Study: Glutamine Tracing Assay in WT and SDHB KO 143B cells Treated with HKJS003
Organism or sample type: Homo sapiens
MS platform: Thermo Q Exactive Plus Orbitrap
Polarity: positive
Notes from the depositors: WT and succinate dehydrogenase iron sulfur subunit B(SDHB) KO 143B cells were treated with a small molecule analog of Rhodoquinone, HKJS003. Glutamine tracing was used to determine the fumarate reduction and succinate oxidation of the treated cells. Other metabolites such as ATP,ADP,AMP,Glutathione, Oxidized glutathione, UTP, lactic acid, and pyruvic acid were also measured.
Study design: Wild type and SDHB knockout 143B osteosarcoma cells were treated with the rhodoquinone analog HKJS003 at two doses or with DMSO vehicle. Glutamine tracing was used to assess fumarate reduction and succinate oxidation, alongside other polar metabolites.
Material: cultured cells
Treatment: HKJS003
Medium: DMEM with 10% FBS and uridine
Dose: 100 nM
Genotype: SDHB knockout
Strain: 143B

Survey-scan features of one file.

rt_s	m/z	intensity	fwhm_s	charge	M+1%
585	293.099	8.6e4	13	-	-
585	474.948	6.7e4	16	-	-
585	126.103	3.8e4	11	-	-
585	111.075	3.8e4	7	-	-
585	385.128	3.8e4	9	-	-
585	153.071	2.9e4	14	-	-
585	308.101	2.6e4	14	-	-
586	243.027	3.3e5	19	-	-
586	298.116	2.5e5	13	-	-
586	304.162	1.0e5	12	-	-
586	314.127	9.2e4	10	-	-
586	256.928	6.4e4	24	-	-
586	279.109	6.0e4	12	-	-
586	183.975	3.9e4	9	-	-
586	87.056	3.9e4	7	-	-
586	188.129	3.8e4	23	-	-
586	316.895	3.7e4	10	-	-
586	141.091	3.5e4	16	-	-
586	280.162	3.4e4	30	-	-
586	255.195	3.4e4	7	-	-
586	289.274	3.3e4	32	-	-
588	310.113	4.6e5	12	-	-
588	297.120	4.0e5	13	-	-
588	311.110	2.2e5	12	-	-
588	358.876	1.2e5	24	-	-
588	313.123	9.8e4	12	-	-
588	292.103	8.9e4	12	-	-
588	336.087	5.3e4	12	-	-
588	237.016	5.2e4	9	-	-
588	381.952	5.0e4	12	-	-
588	278.910	5.0e4	16	-	-
588	120.966	4.4e4	22	-	-
588	280.106	4.4e4	10	-	-
588	97.040	3.9e4	26	-	-
588	230.175	3.6e4	13	-	-
588	154.098	3.3e4	7	-	-
588	97.065	3.1e4	14	-	-
588	185.117	2.9e4	6	-	-
589	133.099	1.5e5	104	-	-
589	219.005	9.3e4	10	-	-
